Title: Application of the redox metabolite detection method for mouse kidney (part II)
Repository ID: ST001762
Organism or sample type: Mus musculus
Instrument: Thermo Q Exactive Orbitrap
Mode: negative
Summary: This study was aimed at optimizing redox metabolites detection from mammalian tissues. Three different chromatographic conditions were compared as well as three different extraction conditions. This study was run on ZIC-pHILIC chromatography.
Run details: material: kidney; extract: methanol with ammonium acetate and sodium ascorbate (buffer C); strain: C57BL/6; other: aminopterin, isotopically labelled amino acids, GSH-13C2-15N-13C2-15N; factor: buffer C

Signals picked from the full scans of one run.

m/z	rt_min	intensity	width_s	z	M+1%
417.263	1.80	1.5e5	8	-	-
457.278	1.80	1.2e5	6	-	-
283.235	1.80	1.1e5	4	-	-
238.128	1.80	1.0e5	4	-	-
434.295	1.80	9.9e4	6	-	-
368.263	1.80	9.4e4	9	-	-
557.288	1.80	8.6e4	3	-	-
403.232	1.80	8.3e4	7	-	-
311.295	1.82	3.8e5	9	-	-
894.590	1.83	5.1e5	20	1	68
340.204	1.83	4.4e5	8	-	-
556.277	1.83	3.8e5	8	-	-
362.237	1.83	3.3e5	6	-	-
297.280	1.83	2.7e5	10	-	-
838.565	1.83	2.5e5	7	-	-
441.253	1.83	2.4e5	11	1	30
365.343	1.83	1.9e5	10	-	-
299.946	1.83	1.7e5	7	-	-
537.508	1.83	1.7e5	12	-	-
335.295	1.83	1.3e5	3	-	-
429.374	1.83	1.2e5	12	-	-
284.247	1.83	1.1e5	10	-	-
529.305	1.83	9.4e4	7	-	-
353.201	1.84	6.1e5	11	1	28
399.269	1.84	1.8e5	9	-	-
381.232	1.84	1.6e5	7	-	-
746.514	1.85	8.0e5	15	-	-
299.259	1.85	7.8e5	12	-	-
878.596	1.85	5.7e5	16	1	68
739.514	1.85	5.3e5	19	-	-
310.283	1.85	5.2e5	8	-	-
890.560	1.85	4.8e5	14	1	55
850.566	1.85	4.7e5	16	1	57
325.275	1.85	4.7e5	9	-	-
892.575	1.85	4.4e5	17	-	-
790.541	1.85	4.0e5	14	-	-
313.078	1.85	3.7e5	9	-	-
300.939	1.85	3.4e5	4	-	-
507.273	1.85	3.3e5	10	1	28
300.262	1.85	3.0e5	4	-	-
509.288	1.85	2.7e5	10	-	-
432.221	1.85	2.6e5	4	-	-
825.552	1.85	2.6e5	17	-	-
295.264	1.85	2.5e5	4	-	-
94.732	1.85	2.2e5	13	-	-
357.280	1.85	2.1e5	10	-	-
355.322	1.85	2.0e5	6	-	-
326.279	1.85	2.0e5	3	-	-
223.028	1.85	1.6e5	16	-	-
93.619	1.85	1.5e5	7	-	-
297.047	1.85	1.5e5	7	-	-
93.620	1.85	1.4e5	13	-	-
312.172	1.87	6.4e5	12	-	-
266.151	1.87	5.1e5	8	-	-
840.545	1.87	4.0e5	14	-	-
536.504	1.87	4.0e5	12	-	-
876.581	1.87	4.0e5	16	-	-
816.544	1.87	3.9e5	4	-	-
828.579	1.87	3.5e5	13	-	-
298.156	1.87	2.7e5	4	-	-
337.205	1.87	2.5e5	11	-	-
391.248	1.87	2.3e5	12	-	-
485.682	1.87	2.2e5	16	-	-
96.286	1.87	2.1e5	17	-	-
268.236	1.87	1.9e5	3	-	-
319.228	1.87	1.8e5	4	-	-
315.233	1.87	1.7e5	6	-	-
355.264	1.87	1.7e5	8	-	-
313.165	1.87	1.6e5	10	-	-
358.242	1.87	1.6e5	13	-	-
474.185	1.87	1.4e5	4	-	-
388.253	1.87	1.2e5	12	-	-
531.272	1.89	1.8e5	12	-	-
870.591	1.90	7.9e5	20	-	-
722.516	1.90	6.8e5	23	1	49
824.548	1.90	5.7e5	17	-	-
767.548	1.90	5.1e5	30	-	-
285.222	1.90	4.2e5	12	-	-
271.227	1.90	4.1e5	11	1	23
295.228	1.90	3.0e5	12	-	-
275.202	1.90	2.8e5	6	-	-
483.273	1.90	2.7e5	9	-	-
344.154	1.90	2.0e5	6	-	-
855.596	1.90	1.9e5	13	-	-
485.279	1.90	1.8e5	11	-	-
310.177	1.90	1.8e5	10	-	-
415.249	1.90	1.7e5	7	-	-
327.290	1.90	1.7e5	10	-	-
343.228	1.90	1.7e5	4	-	-
865.548	1.90	1.6e5	7	-	-
390.745	1.90	1.5e5	6	-	-
390.240	1.90	1.3e5	10	-	-
386.237	1.90	1.2e5	9	-	-
317.212	1.90	1.2e5	7	-	-
532.275	1.90	1.0e5	6	-	-
390.269	1.90	9.3e4	10	-	-
251.202	1.92	7.2e5	9	1	24
267.233	1.92	5.9e5	10	-	-
792.544	1.92	3.7e5	16	-	-
249.186	1.92	2.9e5	9	-	-
